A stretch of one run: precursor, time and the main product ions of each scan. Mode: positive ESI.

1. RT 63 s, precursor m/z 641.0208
157.027: 42
314.091: 24
320.001: 23
328.974: 26
370.905: 32
539.953: 25
540.006: 33
561.173: 39
602.028: 100
622.026: 26

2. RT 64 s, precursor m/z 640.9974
522.940: 31
537.993: 23
561.907: 22
580.112: 24
580.186: 21
582.047: 31
601.913: 34
602.027: 100
637.968: 21
641.006: 22

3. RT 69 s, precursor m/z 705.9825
393.956: 11
411.672: 11
537.990: 9
602.040: 14
622.011: 16
643.979: 14
644.071: 10
645.002: 10
685.938: 9
705.988: 100

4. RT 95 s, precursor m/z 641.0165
186.960: 38
303.098: 40
311.073: 40
391.063: 38
478.974: 43
582.009: 48
602.024: 100
602.979: 48
603.026: 57
641.013: 52

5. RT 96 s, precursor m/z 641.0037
202.079: 13
357.947: 20
383.185: 13
456.011: 16
477.986: 16
602.018: 100
605.201: 20
612.265: 16
631.012: 13
640.998: 48

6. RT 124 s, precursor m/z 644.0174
168.984: 14
251.076: 14
300.045: 12
332.799: 12
384.026: 12
579.955: 13
602.012: 28
622.059: 14
640.959: 12
644.013: 100

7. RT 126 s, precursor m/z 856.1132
233.073: 16
235.088: 25
510.153: 20
514.955: 13
526.130: 14
549.016: 16
629.215: 18
644.003: 100
644.999: 25
685.414: 15

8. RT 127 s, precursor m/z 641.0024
213.116: 12
249.114: 18
404.970: 13
438.070: 15
500.979: 13
563.413: 20
602.019: 100
603.039: 23
604.029: 13
637.965: 18

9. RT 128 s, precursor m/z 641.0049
169.104: 25
215.107: 19
299.047: 18
310.984: 16
324.121: 18
583.025: 31
602.021: 100
603.021: 43
607.200: 17
631.009: 16

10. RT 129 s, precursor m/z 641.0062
269.916: 18
299.189: 21
355.102: 18
367.175: 18
398.062: 21
567.067: 17
602.003: 100
602.122: 19
610.984: 17
640.999: 24

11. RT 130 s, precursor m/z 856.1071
202.841: 12
210.030: 14
235.085: 21
237.069: 13
243.090: 13
442.115: 13
643.025: 12
644.010: 100
645.029: 16
812.367: 14

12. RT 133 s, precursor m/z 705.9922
446.152: 64
475.906: 64
517.989: 70
581.936: 63
582.011: 64
602.002: 90
613.265: 74
622.036: 77
644.976: 79
677.957: 100

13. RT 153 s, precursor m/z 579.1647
127.078: 12
196.087: 13
235.074: 13
296.125: 12
301.074: 100
302.094: 18
303.073: 12
394.029: 12
397.103: 13
457.983: 12

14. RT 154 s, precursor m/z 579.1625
185.014: 8
209.063: 8
226.031: 12
229.157: 8
299.116: 13
301.006: 9
301.073: 100
302.079: 9
303.079: 8
461.044: 8

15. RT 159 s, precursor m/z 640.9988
121.015: 16
269.134: 14
377.100: 17
515.573: 14
517.999: 22
602.025: 100
602.079: 35
603.023: 15
603.087: 15
604.263: 15

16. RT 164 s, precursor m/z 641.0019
208.090: 19
214.130: 20
306.066: 17
380.100: 18
383.103: 19
443.099: 21
455.063: 16
602.026: 100
603.024: 23
622.205: 17

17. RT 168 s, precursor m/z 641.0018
289.072: 24
309.076: 30
422.188: 24
428.118: 29
435.982: 28
458.101: 27
540.009: 26
550.074: 24
580.292: 26
602.031: 100

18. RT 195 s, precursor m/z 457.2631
166.838: 18
201.091: 31
201.126: 100
202.124: 27
221.089: 17
225.990: 19
229.128: 18
244.220: 24
343.191: 21
399.122: 17

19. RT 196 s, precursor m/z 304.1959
100.054: 16
119.082: 11
141.082: 11
174.059: 11
179.089: 10
196.076: 13
213.048: 12
263.077: 10
286.183: 100
287.184: 19

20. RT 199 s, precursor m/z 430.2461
111.080: 18
123.118: 32
124.128: 21
159.063: 33
176.122: 17
193.110: 18
216.118: 100
217.114: 17
234.180: 19
298.199: 19

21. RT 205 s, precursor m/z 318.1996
95.091: 10
154.060: 10
165.024: 10
173.127: 8
189.093: 8
195.077: 9
195.101: 11
261.092: 8
300.207: 100
301.204: 35

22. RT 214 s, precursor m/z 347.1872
199.108: 49
203.101: 51
210.100: 32
223.103: 38
225.127: 50
265.160: 37
283.169: 100
284.179: 34
311.160: 33
347.186: 62

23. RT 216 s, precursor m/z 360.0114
110.057: 22
127.003: 20
139.065: 21
181.039: 26
203.077: 19
277.148: 19
279.228: 24
297.145: 100
298.136: 24
343.146: 27

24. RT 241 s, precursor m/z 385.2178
98.058: 72
109.050: 93
136.092: 64
161.054: 83
208.035: 69
234.081: 68
241.059: 75
269.191: 100
323.151: 80
348.253: 78

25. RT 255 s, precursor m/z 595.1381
97.033: 22
127.030: 15
133.068: 19
147.042: 82
191.109: 15
192.931: 21
286.004: 15
287.058: 100
343.147: 16
487.025: 17

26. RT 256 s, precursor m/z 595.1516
123.070: 22
147.050: 66
185.189: 18
233.156: 18
241.145: 20
287.056: 100
287.093: 33
288.055: 30
463.206: 19
575.245: 23

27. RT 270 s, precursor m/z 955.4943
147.070: 9
435.323: 40
436.331: 21
453.340: 100
454.336: 32
455.358: 16
471.346: 46
472.370: 10
553.633: 8
611.366: 10

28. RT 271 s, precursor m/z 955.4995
141.041: 20
435.267: 19
435.317: 36
436.285: 29
436.353: 21
453.307: 56
453.353: 100
454.314: 27
454.364: 31
471.347: 21

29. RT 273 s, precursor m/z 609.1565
109.026: 9
109.069: 10
119.052: 13
147.038: 67
148.044: 9
165.050: 13
301.064: 100
302.071: 13
302.098: 9
303.083: 14

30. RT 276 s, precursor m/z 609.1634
99.025: 15
99.054: 13
147.044: 49
174.069: 11
181.056: 11
234.178: 11
301.072: 100
302.070: 12
407.101: 16
494.585: 10

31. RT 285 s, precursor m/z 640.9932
107.085: 17
174.129: 15
218.081: 16
288.107: 17
347.216: 19
352.019: 21
541.181: 15
580.951: 15
602.025: 100
603.024: 19

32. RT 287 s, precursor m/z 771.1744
145.024: 29
147.041: 48
149.055: 17
177.052: 100
178.052: 16
287.058: 28
288.941: 21
303.180: 16
664.898: 16
672.203: 20

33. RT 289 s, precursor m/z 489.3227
95.085: 33
109.094: 15
149.054: 16
159.074: 23
177.087: 100
178.093: 20
205.121: 25
229.169: 22
299.240: 25
487.351: 19

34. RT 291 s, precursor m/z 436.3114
127.058: 90
144.043: 98
175.121: 97
190.959: 81
215.103: 100
259.140: 80
262.084: 95
298.064: 87
311.146: 75
330.998: 75

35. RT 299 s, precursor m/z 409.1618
120.067: 69
129.055: 71
161.087: 67
195.130: 95
198.105: 68
212.134: 67
245.003: 83
257.066: 65
311.020: 66
382.737: 100

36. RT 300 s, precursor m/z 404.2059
97.031: 8
105.068: 100
107.060: 8
119.048: 18
120.047: 9
121.062: 58
121.091: 8
122.068: 8
129.067: 9
287.114: 8

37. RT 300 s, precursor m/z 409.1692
193.105: 65
199.139: 100
217.069: 72
264.096: 74
304.176: 66
327.150: 72
362.004: 74
384.209: 69
389.031: 69
407.312: 70

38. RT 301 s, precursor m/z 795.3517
301.058: 6
313.118: 7
331.090: 6
409.058: 12
409.093: 14
409.154: 100
410.133: 18
410.172: 20
410.237: 6
411.190: 7

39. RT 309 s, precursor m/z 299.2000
118.073: 12
133.046: 12
141.082: 11
145.100: 100
146.101: 50
197.118: 18
209.129: 17
212.155: 11
239.172: 11
282.312: 13

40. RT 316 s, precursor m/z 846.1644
109.064: 13
147.043: 13
415.294: 13
502.539: 15
534.244: 13
537.275: 13
615.261: 13
631.274: 15
634.241: 13
644.010: 100

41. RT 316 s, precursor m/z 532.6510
131.080: 21
132.099: 15
144.093: 15
164.103: 15
182.119: 16
214.157: 100
215.162: 18
416.206: 15
476.207: 26
501.285: 14

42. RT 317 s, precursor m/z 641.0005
233.115: 15
293.147: 21
476.215: 16
602.022: 100
602.069: 36
602.999: 20
603.060: 22
608.982: 17
629.874: 16
639.262: 15

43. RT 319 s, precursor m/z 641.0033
194.120: 19
207.938: 21
231.874: 18
308.984: 17
330.151: 17
383.284: 17
389.032: 16
520.970: 16
582.018: 23
602.016: 100

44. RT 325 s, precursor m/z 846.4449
119.086: 40
120.092: 5
135.080: 21
147.062: 5
281.146: 9
415.214: 38
416.219: 7
437.194: 100
438.205: 5
622.018: 6

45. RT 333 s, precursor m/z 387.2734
144.048: 13
152.998: 9
195.119: 8
265.080: 9
281.037: 7
286.084: 7
293.144: 12
314.207: 9
347.148: 7
387.269: 100

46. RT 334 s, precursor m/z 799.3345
163.136: 19
237.171: 31
298.176: 15
385.977: 17
713.954: 23
739.246: 19
739.309: 49
740.318: 30
768.384: 15
799.332: 100

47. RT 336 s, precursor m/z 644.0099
139.044: 10
149.059: 100
209.135: 10
315.122: 64
331.149: 10
331.191: 15
494.249: 8
589.263: 9
602.034: 23
609.311: 9

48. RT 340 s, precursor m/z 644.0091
153.133: 17
188.937: 18
283.178: 18
320.003: 20
375.142: 17
441.333: 16
479.259: 21
547.301: 17
602.024: 100
644.006: 32

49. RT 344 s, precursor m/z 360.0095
159.124: 11
269.121: 12
279.088: 12
301.176: 45
317.142: 100
324.177: 13
335.154: 62
336.158: 12
339.148: 12
353.163: 18

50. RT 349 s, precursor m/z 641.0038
129.070: 13
213.109: 13
331.193: 16
331.219: 16
355.153: 17
365.185: 14
537.270: 14
540.001: 16
602.019: 100
630.816: 14

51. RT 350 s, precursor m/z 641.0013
137.094: 37
171.102: 43
172.105: 46
250.056: 37
333.059: 58
522.245: 71
577.286: 38
580.490: 41
602.013: 100
603.026: 61

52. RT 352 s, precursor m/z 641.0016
149.117: 17
216.109: 16
286.152: 18
342.259: 18
379.189: 18
509.203: 17
542.317: 17
602.020: 100
603.146: 16
623.033: 23

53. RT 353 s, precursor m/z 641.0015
163.809: 15
198.145: 23
236.867: 13
331.195: 14
344.151: 12
455.198: 15
493.320: 14
504.277: 12
558.432: 13
602.026: 100

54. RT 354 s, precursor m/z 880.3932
121.100: 12
147.048: 12
197.132: 12
228.256: 16
239.018: 9
260.059: 10
524.714: 9
820.371: 22
821.365: 18
880.395: 100

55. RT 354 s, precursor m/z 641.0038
154.992: 32
223.137: 31
226.828: 42
300.978: 34
306.153: 31
339.990: 37
519.996: 44
534.393: 34
601.918: 38
602.014: 100

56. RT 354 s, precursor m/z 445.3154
131.032: 10
173.097: 12
203.138: 9
229.196: 9
233.153: 9
278.074: 9
328.786: 11
351.134: 9
437.182: 12
445.312: 100

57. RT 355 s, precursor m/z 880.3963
109.062: 10
163.078: 14
176.108: 14
193.094: 14
259.101: 10
301.122: 10
320.228: 10
683.995: 11
760.971: 14
880.395: 100

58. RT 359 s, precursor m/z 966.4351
209.138: 11
289.191: 11
297.984: 9
465.378: 10
524.613: 10
782.490: 9
847.377: 11
906.387: 30
908.424: 10
966.435: 100

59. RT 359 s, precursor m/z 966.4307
183.108: 14
221.136: 15
228.163: 13
290.108: 13
533.188: 18
846.402: 13
847.400: 14
900.998: 15
906.392: 21
966.435: 100

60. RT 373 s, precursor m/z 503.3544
109.105: 6
135.125: 7
217.102: 5
240.098: 7
275.134: 6
315.206: 5
320.966: 5
354.945: 5
401.087: 6
503.360: 100

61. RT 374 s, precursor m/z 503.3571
105.027: 100
127.008: 61
163.011: 87
188.151: 56
190.007: 57
305.075: 59
306.212: 64
329.755: 73
416.260: 67
458.177: 66

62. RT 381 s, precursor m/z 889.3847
181.012: 14
284.030: 16
339.205: 16
364.168: 15
423.004: 18
432.241: 18
532.009: 16
762.307: 15
769.338: 17
889.372: 100

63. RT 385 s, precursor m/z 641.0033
124.076: 73
206.121: 59
328.674: 100
329.190: 71
365.149: 64
417.004: 66
490.701: 63
542.050: 60
582.011: 84
602.018: 68

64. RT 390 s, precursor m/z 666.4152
121.102: 4
216.155: 3
475.996: 4
477.998: 5
540.009: 5
558.022: 4
621.940: 5
622.030: 100
623.031: 12
666.424: 29

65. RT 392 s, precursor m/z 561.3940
223.064: 11
225.101: 10
243.008: 16
263.057: 13
284.178: 10
332.030: 11
393.146: 16
408.296: 11
553.041: 10
561.396: 100

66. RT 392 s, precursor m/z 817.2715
215.032: 4
291.065: 12
308.065: 3
309.075: 100
310.078: 17
311.077: 4
321.076: 4
399.125: 11
400.121: 3
703.188: 4

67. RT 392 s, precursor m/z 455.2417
161.156: 14
179.980: 14
187.155: 12
192.115: 12
214.173: 19
217.042: 17
303.235: 11
387.207: 13
413.263: 13
455.238: 100

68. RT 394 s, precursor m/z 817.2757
131.034: 4
291.063: 11
308.066: 5
309.076: 100
310.079: 14
321.078: 5
399.123: 12
400.128: 3
427.124: 4
703.211: 3

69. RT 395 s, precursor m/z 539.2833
165.089: 41
166.097: 21
184.111: 32
225.112: 100
226.118: 39
243.109: 22
305.733: 17
367.136: 17
389.260: 18
479.265: 18

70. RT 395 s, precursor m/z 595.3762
101.000: 27
102.089: 15
134.068: 17
191.106: 17
251.223: 15
363.164: 21
366.182: 17
377.211: 17
535.300: 21
595.379: 100

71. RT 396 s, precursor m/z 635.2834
148.086: 20
189.053: 67
216.074: 61
217.082: 75
247.208: 24
407.208: 20
427.179: 25
441.199: 30
632.381: 21
635.278: 100

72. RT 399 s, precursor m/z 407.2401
121.100: 14
128.076: 15
149.103: 11
163.074: 13
167.107: 14
235.093: 16
295.112: 16
300.251: 13
347.224: 30
407.240: 100

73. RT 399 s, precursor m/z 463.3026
149.114: 11
174.132: 8
215.140: 8
229.111: 7
339.164: 9
340.172: 7
345.139: 6
378.201: 8
399.140: 7
463.307: 100

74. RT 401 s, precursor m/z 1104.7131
125.060: 13
141.069: 18
277.087: 18
483.382: 16
605.288: 14
664.625: 15
682.640: 100
683.636: 40
1033.337: 15
1046.895: 14

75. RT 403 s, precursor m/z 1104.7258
515.191: 17
643.970: 15
644.020: 17
651.388: 19
665.632: 15
682.633: 100
683.641: 86
684.644: 34
742.599: 17
1013.664: 17

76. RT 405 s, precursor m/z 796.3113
215.034: 6
291.065: 29
292.065: 7
309.076: 100
310.080: 16
321.078: 4
399.129: 11
425.165: 4
543.200: 6
677.296: 4

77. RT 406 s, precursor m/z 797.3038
140.049: 5
187.013: 6
291.063: 19
292.076: 6
308.065: 10
309.076: 100
310.075: 31
399.117: 10
550.271: 6
683.215: 8

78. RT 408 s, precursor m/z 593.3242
139.073: 9
149.137: 16
201.162: 10
373.209: 11
387.133: 10
412.090: 9
496.316: 9
533.310: 8
574.541: 17
593.331: 100

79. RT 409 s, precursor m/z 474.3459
101.096: 30
175.131: 59
193.050: 29
262.915: 27
295.189: 35
322.186: 32
380.032: 30
411.213: 28
414.291: 32
474.346: 100

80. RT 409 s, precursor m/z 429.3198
148.002: 12
149.131: 9
159.066: 13
175.108: 9
199.150: 9
227.030: 8
324.333: 9
355.951: 9
365.146: 8
429.315: 100

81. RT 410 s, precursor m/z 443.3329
123.064: 7
137.061: 7
165.090: 100
166.091: 11
181.117: 27
181.159: 7
189.016: 8
209.117: 7
297.211: 7
443.331: 34

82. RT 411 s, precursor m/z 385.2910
161.055: 13
202.171: 11
205.125: 14
209.129: 14
223.135: 15
242.132: 14
247.961: 11
259.986: 11
307.667: 18
385.293: 100

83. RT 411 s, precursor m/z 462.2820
181.126: 10
190.121: 27
208.134: 41
269.198: 12
290.140: 17
299.046: 11
341.213: 10
350.162: 16
439.327: 11
462.282: 100

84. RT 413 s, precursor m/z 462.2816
95.080: 40
153.133: 43
154.088: 47
181.125: 83
182.114: 50
208.133: 45
218.118: 38
226.146: 100
290.150: 78
402.266: 63

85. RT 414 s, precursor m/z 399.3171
95.085: 44
113.963: 43
115.957: 68
131.970: 52
133.972: 100
147.120: 69
197.122: 44
247.158: 56
313.007: 59
339.219: 44

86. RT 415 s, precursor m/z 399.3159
115.960: 100
133.967: 51
161.976: 55
244.994: 77
251.179: 54
291.085: 51
338.378: 58
372.957: 59
381.222: 82
388.247: 70

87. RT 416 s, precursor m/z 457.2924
138.084: 7
169.000: 7
173.130: 7
187.151: 7
191.176: 8
224.129: 9
247.126: 8
277.107: 8
340.269: 7
457.293: 100

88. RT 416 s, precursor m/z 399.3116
95.073: 10
115.950: 9
186.137: 8
196.059: 8
241.990: 8
256.943: 8
269.941: 9
333.915: 9
375.954: 7
399.306: 100

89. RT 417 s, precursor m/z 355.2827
105.030: 15
109.101: 21
115.058: 14
152.108: 17
155.109: 14
228.081: 20
231.222: 16
269.241: 15
353.239: 17
355.284: 100

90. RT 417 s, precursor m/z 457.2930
118.062: 23
121.103: 18
123.118: 17
191.178: 16
205.114: 16
226.140: 16
231.162: 16
263.133: 20
439.296: 16
457.287: 100

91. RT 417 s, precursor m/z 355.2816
111.063: 49
118.069: 41
124.086: 46
131.088: 48
136.107: 49
163.117: 41
164.110: 56
182.121: 100
203.176: 42
309.260: 42

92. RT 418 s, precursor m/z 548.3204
136.074: 30
207.139: 83
234.137: 39
252.162: 32
294.168: 25
312.181: 32
376.136: 34
376.179: 34
436.195: 23
548.324: 100

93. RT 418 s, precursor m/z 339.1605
145.094: 12
178.098: 15
179.033: 100
180.032: 12
198.050: 12
256.264: 17
283.101: 11
295.168: 13
296.990: 15
331.218: 10

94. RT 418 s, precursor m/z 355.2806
99.073: 11
109.097: 15
143.084: 13
158.996: 11
175.109: 13
177.006: 13
194.147: 12
264.906: 11
312.248: 10
355.279: 100

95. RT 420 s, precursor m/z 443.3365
107.093: 95
108.049: 93
173.131: 77
178.096: 76
187.107: 83
189.164: 93
207.142: 100
255.139: 85
309.214: 97
349.160: 80

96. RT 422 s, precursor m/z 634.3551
105.069: 17
135.114: 16
155.058: 16
260.172: 23
278.180: 30
286.178: 17
320.185: 36
333.016: 16
574.341: 36
634.355: 100

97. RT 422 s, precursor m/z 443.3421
156.088: 97
159.115: 74
172.052: 87
178.092: 72
190.125: 97
195.114: 90
205.161: 73
209.136: 91
309.143: 73
440.239: 100

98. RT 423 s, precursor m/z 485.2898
107.087: 24
125.098: 19
133.100: 100
149.094: 45
149.131: 21
175.115: 18
221.084: 19
242.287: 18
311.277: 18
346.209: 22

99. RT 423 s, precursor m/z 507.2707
119.046: 4
148.077: 5
259.167: 4
303.187: 5
337.129: 5
359.193: 4
407.829: 5
452.826: 5
473.293: 6
507.274: 100

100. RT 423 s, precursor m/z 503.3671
117.090: 21
127.105: 18
133.104: 100
149.096: 45
150.103: 19
157.125: 19
203.141: 22
209.078: 19
387.270: 18
501.337: 23

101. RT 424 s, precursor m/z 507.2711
129.051: 8
135.098: 12
170.921: 10
231.101: 8
359.184: 13
381.022: 8
490.329: 10
505.311: 7
505.437: 8
507.271: 100

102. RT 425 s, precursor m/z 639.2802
152.072: 14
428.747: 16
519.244: 16
566.253: 81
567.251: 17
579.263: 55
580.264: 29
580.305: 15
637.376: 26
639.278: 100

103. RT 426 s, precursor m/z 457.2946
135.104: 11
165.092: 29
181.121: 13
187.109: 14
236.174: 11
293.099: 12
311.222: 24
345.172: 12
377.208: 10
457.293: 100

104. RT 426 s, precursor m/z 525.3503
133.100: 9
217.153: 11
235.182: 11
309.130: 8
312.180: 11
324.166: 9
411.371: 10
487.300: 9
522.328: 10
525.347: 100

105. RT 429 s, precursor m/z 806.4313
184.071: 23
256.951: 38
312.197: 49
363.127: 19
429.223: 25
514.248: 28
563.453: 24
746.432: 34
747.414: 23
806.437: 100

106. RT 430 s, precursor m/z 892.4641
131.032: 17
338.205: 21
356.233: 14
359.299: 16
457.274: 21
459.260: 22
585.371: 15
832.460: 14
856.496: 16
892.452: 100

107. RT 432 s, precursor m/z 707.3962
109.099: 5
155.071: 3
216.179: 3
225.102: 3
288.934: 3
397.361: 3
414.208: 4
443.049: 4
447.324: 3
707.398: 100

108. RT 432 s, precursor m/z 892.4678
275.180: 11
283.031: 10
398.230: 14
455.318: 13
458.251: 18
461.306: 11
523.818: 12
656.227: 11
832.444: 27
892.465: 100

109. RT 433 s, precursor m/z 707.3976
113.095: 10
175.114: 15
184.079: 11
222.140: 9
341.229: 10
355.199: 9
378.326: 11
387.264: 9
458.970: 9
707.400: 100

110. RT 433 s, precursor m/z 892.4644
107.088: 16
157.105: 18
292.212: 21
298.203: 15
338.211: 27
361.974: 15
551.353: 17
607.288: 16
832.450: 34
892.465: 100

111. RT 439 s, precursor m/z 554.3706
102.083: 9
143.066: 9
244.165: 13
265.176: 8
340.320: 52
341.321: 10
496.382: 10
497.292: 11
505.341: 13
554.368: 100

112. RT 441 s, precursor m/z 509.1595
148.925: 5
164.931: 6
177.147: 6
240.080: 20
269.869: 6
270.091: 100
271.091: 21
307.800: 6
357.170: 5
441.178: 5

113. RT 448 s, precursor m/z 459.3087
145.096: 9
172.093: 9
192.143: 10
203.175: 10
243.045: 10
264.160: 11
319.258: 10
457.296: 9
457.346: 32
459.311: 100

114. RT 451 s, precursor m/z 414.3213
102.053: 33
103.065: 53
118.048: 17
155.038: 15
160.105: 15
172.062: 100
173.066: 38
189.165: 14
214.186: 20
275.222: 18

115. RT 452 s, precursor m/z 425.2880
160.122: 6
182.123: 7
184.079: 9
197.058: 7
217.159: 6
218.207: 8
242.126: 6
333.220: 6
423.270: 9
425.287: 100

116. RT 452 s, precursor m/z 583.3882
117.090: 4
141.055: 6
193.155: 5
205.155: 5
217.124: 5
319.947: 5
389.262: 5
534.975: 5
558.021: 8
583.393: 100

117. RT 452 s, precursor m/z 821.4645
138.091: 7
184.069: 6
230.146: 7
289.203: 7
311.135: 6
352.160: 8
390.699: 6
453.090: 6
595.729: 7
821.463: 100

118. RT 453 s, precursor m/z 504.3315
165.087: 25
177.968: 11
181.122: 38
185.084: 13
197.078: 25
197.146: 13
209.114: 10
253.174: 13
392.208: 18
504.324: 100

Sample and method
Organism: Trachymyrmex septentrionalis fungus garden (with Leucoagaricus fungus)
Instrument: maXis
Extract: dichloromethane-methanol 2:1
Setting: Florida (colony collection site)
Method: UPLC C18 reversed phase, maXis Q-TOF, ESI positive
Health: healthy
Material: fungus garden
Latitude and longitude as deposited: 30.34 N, 84.25 W
Study: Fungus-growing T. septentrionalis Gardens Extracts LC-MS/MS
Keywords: Trachymyrmex septentrionalis
